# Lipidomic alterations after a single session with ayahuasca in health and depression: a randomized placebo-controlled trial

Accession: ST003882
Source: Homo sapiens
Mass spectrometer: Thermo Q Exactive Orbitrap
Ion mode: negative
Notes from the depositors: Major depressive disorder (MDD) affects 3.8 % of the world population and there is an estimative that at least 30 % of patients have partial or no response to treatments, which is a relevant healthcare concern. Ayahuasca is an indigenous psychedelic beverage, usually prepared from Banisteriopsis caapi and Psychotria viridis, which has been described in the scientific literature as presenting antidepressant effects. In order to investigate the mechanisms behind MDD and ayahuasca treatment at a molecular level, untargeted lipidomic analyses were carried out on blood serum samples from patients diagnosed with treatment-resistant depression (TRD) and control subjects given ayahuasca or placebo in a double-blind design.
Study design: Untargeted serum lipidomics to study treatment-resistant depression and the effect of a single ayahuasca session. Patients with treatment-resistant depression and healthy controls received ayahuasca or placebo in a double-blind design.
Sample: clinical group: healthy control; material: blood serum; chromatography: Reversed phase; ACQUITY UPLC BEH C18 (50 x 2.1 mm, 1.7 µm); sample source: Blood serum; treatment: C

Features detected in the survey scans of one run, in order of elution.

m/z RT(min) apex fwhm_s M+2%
229.045 7.85 7.6e4 8 -
234.929 7.85 7.4e4 11 -
572.805 7.86 8.8e4 27 -
140.913 7.86 8.0e4 9 -
545.283 7.86 7.5e4 7 -
332.884 7.87 8.7e4 13 -
376.892 7.87 8.2e4 7 -
434.861 7.88 2.8e5 44 -
580.363 7.88 2.2e5 16 -
467.286 7.88 1.7e5 10 -
327.254 7.88 1.1e5 10 -
221.067 7.88 1.0e5 30 -
430.835 7.88 8.6e4 30 -
459.261 7.88 7.5e4 10 -
470.261 7.90 1.2e5 16 -
372.866 7.90 9.4e4 27 -
237.951 7.90 9.1e4 24 -
213.016 7.90 8.8e4 11 -
301.166 7.90 7.9e4 22 -
406.936 7.90 7.3e4 8 -
180.067 7.91 1.7e5 27 -
271.119 7.91 1.3e5 20 -
245.997 7.91 1.3e5 28 -
168.030 7.91 9.9e4 35 -
241.181 7.92 1.1e5 30 -
155.108 7.92 1.0e5 33 -
597.256 7.92 1.0e5 13 -
259.119 7.92 9.0e4 19 -
375.166 7.92 8.6e4 12 -
375.203 7.92 8.5e4 15 -
223.028 7.92 8.3e4 4 -
816.576 7.93 1.2e5 14 -
480.325 7.93 9.7e4 8 -
568.226 7.93 9.6e4 16 -
255.124 7.93 9.1e4 24 -
365.889 7.93 8.9e4 33 -
117.056 7.93 8.5e4 7 -
249.150 7.93 8.4e4 14 -
341.270 7.93 8.3e4 9 -
503.286 7.93 7.3e4 12 -
116.080 7.94 9.9e4 45 -
345.192 7.94 9.4e4 19 -
129.019 7.94 9.2e4 75 -
178.124 7.94 8.6e4 4 -
540.346 7.94 8.0e4 4 -
475.254 7.94 8.0e4 12 -
202.030 7.96 1.4e5 11 -
411.348 7.96 1.3e5 10 -
569.223 7.96 1.1e5 24 -
217.108 7.96 1.0e5 32 -
275.026 7.96 1.0e5 52 -
229.108 7.96 9.4e4 30 -
433.209 7.96 9.2e4 8 -
192.140 7.96 7.5e4 11 -
818.590 7.97 9.2e4 5 -
209.004 7.97 9.1e4 12 -
465.035 7.98 1.2e5 13 -
163.040 7.98 9.8e4 66 -
361.187 7.99 1.3e5 15 -
186.114 7.99 1.1e5 13 -
287.045 7.99 9.1e4 6 -
389.182 8.01 1.2e5 21 -
316.925 8.01 1.0e5 11 -
257.103 8.01 9.3e4 69 -
329.161 8.02 1.0e5 45 -
331.176 8.02 1.0e5 56 -
298.247 8.02 9.4e4 18 -
461.240 8.02 7.9e4 4 -
345.156 8.03 8.0e4 31 -
141.024 8.04 1.7e5 8 -
141.092 8.04 1.3e5 30 -
625.237 8.04 1.1e5 23 -
397.332 8.04 9.4e4 4 -
141.022 8.06 2.3e5 26 -
173.082 8.06 1.2e5 30 -
313.239 8.06 1.2e5 19 -
100.934 8.06 1.1e5 25 -
283.192 8.06 1.1e5 29 -
116.929 8.06 9.6e4 8 -
231.087 8.06 8.3e4 7 -
842.592 8.07 3.1e5 33 -
187.134 8.07 1.1e5 31 -
298.157 8.07 9.4e4 32 -
251.148 8.07 8.3e4 41 -
446.261 8.07 7.4e4 5 -
466.275 8.08 2.9e5 13 -
375.894 8.08 1.2e5 53 -
685.600 8.08 1.2e5 16 -
549.259 8.08 1.0e5 28 -
171.020 8.08 9.0e4 16 -
171.066 8.08 8.6e4 38 -
215.165 8.08 8.5e4 17 -
122.033 8.09 1.0e5 64 -
377.004 8.09 9.7e4 10 -
445.243 8.09 9.6e4 20 -
303.182 8.09 8.4e4 9 -
598.220 8.09 8.4e4 20 -
303.145 8.11 7.3e4 20 -
548.258 8.12 3.5e5 43 -
445.267 8.12 2.0e5 7 -
315.145 8.12 1.6e5 21 -
417.340 8.12 1.5e5 15 -
415.233 8.12 1.4e5 37 -
532.287 8.12 1.2e5 11 -
255.124 8.12 1.2e5 12 -
192.140 8.12 1.2e5 11 -
168.030 8.12 1.1e5 6 -
343.176 8.12 1.1e5 25 -
183.033 8.12 1.1e5 31 -
686.569 8.13 4.7e5 30 -
118.041 8.13 9.4e4 36 -
567.225 8.14 2.6e5 35 -
403.196 8.14 1.0e5 23 -
762.585 8.15 4.8e5 32 -
843.591 8.15 2.4e5 28 -
597.218 8.15 2.0e5 38 -
243.160 8.15 1.1e5 9 -
641.262 8.15 1.0e5 5 -
365.032 8.15 9.6e4 8 -
468.013 8.15 8.5e4 8 -
687.572 8.17 2.2e5 17 -
449.099 8.17 1.5e5 21 -
259.119 8.17 1.3e5 15 -
479.287 8.17 1.1e5 5 -
234.158 8.18 2.1e5 5 -
624.236 8.18 1.8e5 39 -
282.252 8.18 1.6e5 16 -
241.181 8.18 1.5e5 10 -
276.943 8.18 1.2e5 22 -
216.004 8.18 1.1e5 12 -
285.207 8.18 1.1e5 24 -
517.302 8.18 1.1e5 4 -
341.196 8.18 1.0e5 20 -
337.311 8.18 1.0e5 7 -
255.961 8.18 8.4e4 4 -
563.275 8.19 2.0e5 10 -
257.140 8.19 1.7e5 7 -
717.462 8.19 1.4e5 5 -
201.077 8.19 1.3e5 19 -
394.981 8.19 8.7e4 13 -
351.221 8.20 2.0e5 49 -
229.108 8.20 1.7e5 4 -
625.287 8.20 1.5e5 10 -
287.045 8.20 1.3e5 16 -
691.340 8.20 1.1e5 9 -
466.042 8.20 1.0e5 5 -
387.329 8.20 8.6e4 8 -
331.177 8.20 8.6e4 4 -
140.972 8.22 1.6e5 49 -
317.161 8.22 1.5e5 28 -
299.150 8.22 1.5e5 24 -
224.023 8.22 1.3e5 7 -
495.442 8.22 1.1e5 10 -
165.041 8.22 8.1e4 4 -
259.155 8.23 1.6e5 9 -
200.174 8.23 1.5e5 47 -
256.946 8.23 1.4e5 20 -
371.170 8.23 1.2e5 14 -
459.262 8.23 1.1e5 14 -
543.320 8.24 1.4e5 18 -
145.087 8.24 1.3e5 4 -
202.997 8.24 1.1e5 5 -
407.265 8.25 2.5e5 65 -
775.613 8.25 2.1e5 10 -
123.902 8.25 1.4e5 14 -
294.180 8.25 1.1e5 11 -
345.192 8.25 8.8e4 12 -
465.431 8.27 4.4e5 25 -
833.520 8.27 3.7e5 4 -
465.263 8.27 3.6e5 17 -
245.997 8.27 1.4e5 5 -
354.014 8.27 1.4e5 10 -
588.307 8.27 1.2e5 15 -
162.020 8.27 1.1e5 19 -
245.103 8.27 8.8e4 6 -
216.992 8.28 2.6e5 21 -
202.030 8.28 1.9e5 5 -
565.268 8.28 1.9e5 7 -
763.588 8.28 1.9e5 15 -
227.165 8.28 1.8e5 12 -
446.261 8.28 1.7e5 16 -
241.145 8.28 1.5e5 40 -
599.215 8.28 1.5e5 12 -
396.984 8.28 1.5e5 6 -
157.051 8.28 1.4e5 32 -
302.999 8.28 9.4e4 7 -
403.233 8.28 8.7e4 5 -
621.208 8.29 1.7e5 19 -
375.203 8.29 1.2e5 17 -
327.254 8.30 1.3e5 24 -
621.262 8.30 1.2e5 12 -
200.945 8.30 1.2e5 15 -
194.989 8.30 1.2e5 9 -
217.108 8.30 1.1e5 9 -
312.299 8.30 1.1e5 4 -
313.238 8.30 9.5e4 9 -
598.220 8.30 8.8e4 10 -
379.252 8.31 3.0e5 35 -
437.025 8.31 2.1e5 15 -
140.973 8.31 1.5e5 11 -
